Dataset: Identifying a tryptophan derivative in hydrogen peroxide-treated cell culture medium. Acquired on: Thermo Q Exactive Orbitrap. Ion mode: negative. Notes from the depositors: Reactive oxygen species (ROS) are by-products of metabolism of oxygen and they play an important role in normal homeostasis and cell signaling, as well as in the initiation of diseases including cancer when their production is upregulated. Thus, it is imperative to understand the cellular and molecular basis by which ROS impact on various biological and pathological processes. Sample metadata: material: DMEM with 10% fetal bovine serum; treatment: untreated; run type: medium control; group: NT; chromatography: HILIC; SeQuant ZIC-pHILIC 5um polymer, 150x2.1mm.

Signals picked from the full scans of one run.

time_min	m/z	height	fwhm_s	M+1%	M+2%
6.78	408.142	2.0e5	15	-	-
6.78	120.044	1.4e5	23	-	-
6.78	280.036	1.1e5	18	-	-
6.78	279.039	8.0e4	18	-	-
6.78	121.028	6.0e4	7	-	-
6.78	148.062	5.7e4	11	-	-
6.78	408.105	3.9e4	20	-	-
6.78	299.157	3.8e4	28	-	-
6.78	282.033	3.7e4	15	-	-
6.78	286.983	3.2e4	10	-	-
6.78	268.095	2.9e4	28	-	-
6.80	180.066	3.9e4	14	-	-
6.80	418.169	3.8e4	15	-	-
6.80	293.138	3.2e4	28	-	-
6.82	89.038	1.9e5	5	-	-
6.82	260.060	3.8e4	20	-	-
6.82	172.097	3.5e4	27	-	-
6.82	134.864	2.7e4	33	-	-
6.82	281.036	2.5e4	21	-	-
6.84	160.061	2.3e5	23	8	-
6.84	173.095	2.1e5	16	-	-
6.84	156.075	5.2e4	14	-	-
6.84	419.166	4.2e4	15	-	-
6.84	409.102	3.7e4	16	-	-
6.84	444.105	2.5e4	9	-	-
6.87	204.064	1.5e5	21	-	-
6.87	351.133	1.3e5	14	-	-
6.87	165.068	9.2e4	16	-	-
6.87	248.054	6.5e4	19	-	-
6.87	355.136	5.9e4	11	-	-
6.87	238.039	3.7e4	19	-	-
6.87	416.015	3.0e4	18	-	-
6.87	145.991	2.8e4	21	-	-
6.89	165.077	1.3e5	39	-	-
6.89	228.089	9.3e4	14	-	-
6.89	135.030	8.5e4	35	-	-
6.89	69.008	8.2e4	6	-	-
6.89	152.046	8.1e4	17	-	-
6.89	104.024	7.9e4	8	-	-
6.89	142.040	7.6e4	5	-	-
6.89	239.105	7.5e4	35	-	-
6.89	120.019	6.6e4	8	-	-
6.89	147.030	6.5e4	5	-	-
6.89	94.997	5.8e4	12	-	-
6.89	119.035	5.5e4	17	-	-
6.89	286.047	5.2e4	21	-	-
6.89	109.051	5.0e4	6	-	-
6.89	107.056	4.4e4	54	-	-
6.89	80.024	3.5e4	19	-	-
6.89	174.041	3.4e4	21	-	-
6.89	219.088	3.3e4	16	-	-
6.89	139.006	3.3e4	105	-	-
6.89	148.048	3.1e4	16	-	-
6.89	173.066	2.8e4	23	-	-
6.89	96.019	2.7e4	8	-	-
6.89	222.062	2.5e4	23	-	-
6.89	267.100	2.5e4	19	-	-
6.91	106.059	1.5e5	8	-	-
6.91	148.062	8.3e4	5	-	-
6.91	201.089	8.0e4	35	-	-
6.91	154.061	8.0e4	28	-	-
6.91	187.073	7.1e4	22	-	-
6.91	193.073	6.6e4	20	-	-
6.91	179.057	5.2e4	19	-	-
6.91	107.015	4.8e4	6	-	-
6.91	215.068	4.4e4	12	-	-
6.91	160.070	3.7e4	32	-	-
6.91	153.066	3.6e4	25	-	-
6.91	197.058	3.5e4	37	-	-
6.91	93.045	3.0e4	29	-	-
6.91	178.081	2.9e4	26	-	-
6.91	199.081	2.9e4	32	-	-
6.93	96.976	2.0e5	89	-	-
6.93	107.055	5.0e4	23	-	-
6.93	361.160	3.2e4	16	-	-
6.93	373.003	2.8e4	18	-	-
6.93	339.036	2.8e4	18	-	-
6.95	361.069	9.3e4	26	-	-
6.95	165.038	6.5e4	16	-	-
6.95	94.963	6.4e4	47	-	-
6.95	348.065	6.2e4	18	-	-
6.95	360.072	4.5e4	19	-	-
6.97	362.066	7.1e4	26	-	-
6.97	226.269	2.8e4	29	-	-
6.97	279.344	2.4e4	23	-	-
6.99	189.045	7.6e4	18	-	-
6.99	114.023	3.3e4	19	-	-
6.99	162.022	3.2e4	23	-	-
6.99	310.029	2.5e4	14	-	-
6.99	365.967	2.4e4	18	-	-
7.02	87.008	1.9e5	24	-	-
7.02	287.990	1.4e5	22	-	-
7.02	115.020	1.4e5	21	-	-
7.02	106.060	1.1e5	13	-	-
7.02	366.964	9.9e4	21	-	-
7.02	71.013	8.4e4	26	-	-
7.02	187.088	5.4e4	17	-	-
7.02	271.975	3.7e4	22	-	-
7.02	194.905	3.4e4	43	-	-
7.02	88.790	3.0e4	17	-	-
7.02	461.771	2.7e4	30	-	-
7.02	186.017	2.6e4	23	-	-
7.02	133.887	2.4e4	28	-	-
7.04	266.116	4.0e4	35	-	-
7.04	207.138	3.1e4	26	-	-
7.04	353.543	2.4e4	29	-	-
7.06	160.051	1.9e5	5	-	-
7.06	184.062	1.9e5	12	-	-
7.06	106.020	1.6e5	17	-	-
7.06	210.078	1.6e5	18	-	-
7.06	201.078	1.5e5	18	-	-
7.06	214.073	1.5e5	8	-	-
7.06	119.024	1.4e5	5	-	-
7.06	212.094	1.4e5	26	-	-
7.06	133.040	1.4e5	5	-	-
7.06	173.046	1.4e5	23	-	-
7.06	160.062	1.3e5	9	-	-
7.06	156.056	1.2e5	8	-	-
7.06	93.008	1.2e5	9	-	-
7.06	166.061	1.1e5	23	-	-
7.06	169.051	1.0e5	5	-	-
7.06	148.062	9.5e4	12	-	-
7.06	230.104	9.4e4	32	-	-
7.06	196.062	9.3e4	33	-	-
7.06	176.082	8.7e4	10	-	-
7.06	176.057	8.7e4	15	-	-
7.06	227.105	8.4e4	9	-	-
7.06	143.035	8.3e4	8	-	-
7.06	205.073	8.1e4	10	-	-
7.06	147.030	7.7e4	6	-	-
7.06	155.035	7.7e4	5	-	-
7.06	255.100	7.6e4	33	-	-
7.06	112.039	7.6e4	23	-	-
7.06	199.062	7.3e4	6	-	-
7.06	94.029	7.1e4	19	-	-
7.06	241.084	6.9e4	13	-	-
7.06	257.116	6.8e4	6	-	-
7.06	197.083	6.6e4	6	-	-
7.06	191.057	6.5e4	5	-	-
7.06	159.030	6.4e4	6	-	-
7.06	146.046	6.2e4	5	-	-
7.06	232.084	5.8e4	6	-	-
7.06	242.104	5.7e4	17	-	-
7.06	207.088	5.7e4	23	-	-
7.06	94.040	5.7e4	14	-	-
7.06	172.051	5.6e4	9	-	-
7.06	269.116	5.6e4	5	-	-
7.06	224.094	5.6e4	32	-	-
7.06	122.071	5.5e4	29	-	-
7.06	115.029	5.5e4	6	-	-
7.06	149.082	5.4e4	6	-	-
7.06	179.057	5.3e4	5	-	-
7.06	240.089	5.3e4	8	-	-
7.06	107.015	5.3e4	36	-	-
7.06	215.104	5.1e4	6	-	-
7.06	158.035	4.9e4	21	-	-
7.06	185.046	4.7e4	8	-	-
7.06	147.055	4.4e4	6	-	-
7.06	264.100	4.4e4	10	-	-
7.06	219.088	4.2e4	6	-	-
7.06	137.054	4.1e4	17	-	-
7.06	234.099	3.9e4	23	-	-
7.06	282.111	3.8e4	33	-	-
7.06	238.084	3.6e4	32	-	-
7.06	220.084	3.5e4	14	-	-
7.06	217.073	3.5e4	24	-	-
7.06	246.100	3.4e4	27	-	-
7.06	176.065	3.1e4	13	-	-
7.06	256.095	3.1e4	25	-	-
7.06	165.041	3.0e4	9	-	-
7.06	290.983	3.0e4	23	-	-
7.06	132.019	3.0e4	10	-	-
7.06	259.095	3.0e4	12	-	-
7.06	278.116	3.0e4	30	-	-
7.06	131.060	3.0e4	17	-	-
7.06	199.098	2.6e4	8	-	-
7.06	119.048	2.6e4	16	-	-
7.06	160.948	2.6e4	50	-	-
7.06	254.116	2.6e4	22	-	-
7.06	173.057	2.5e4	23	-	-
7.08	310.902	4.2e4	17	-	-
7.08	628.520	2.8e4	37	-	-
7.10	186.994	4.9e4	18	-	-
7.10	140.965	2.7e4	13	-	-
7.12	232.924	1.7e5	24	-	-
7.12	173.957	1.4e5	24	-	-
7.12	194.939	1.1e5	26	-	-
7.12	162.959	6.3e4	18	-	-
7.12	258.921	5.4e4	40	-	-
7.12	146.045	4.5e4	26	-	-
7.12	192.001	3.0e4	19	-	-
7.12	88.793	2.8e4	19	-	-
7.12	262.990	2.8e4	17	-	-
7.12	228.932	2.7e4	14	-	-
7.12	89.254	2.6e4	21	-	-
7.14	269.979	8.3e4	21	-	-
7.14	188.939	6.3e4	17	-	-
7.14	348.953	4.0e4	21	-	-
7.14	250.037	2.7e4	16	-	-
7.14	124.001	2.3e4	22	-	-
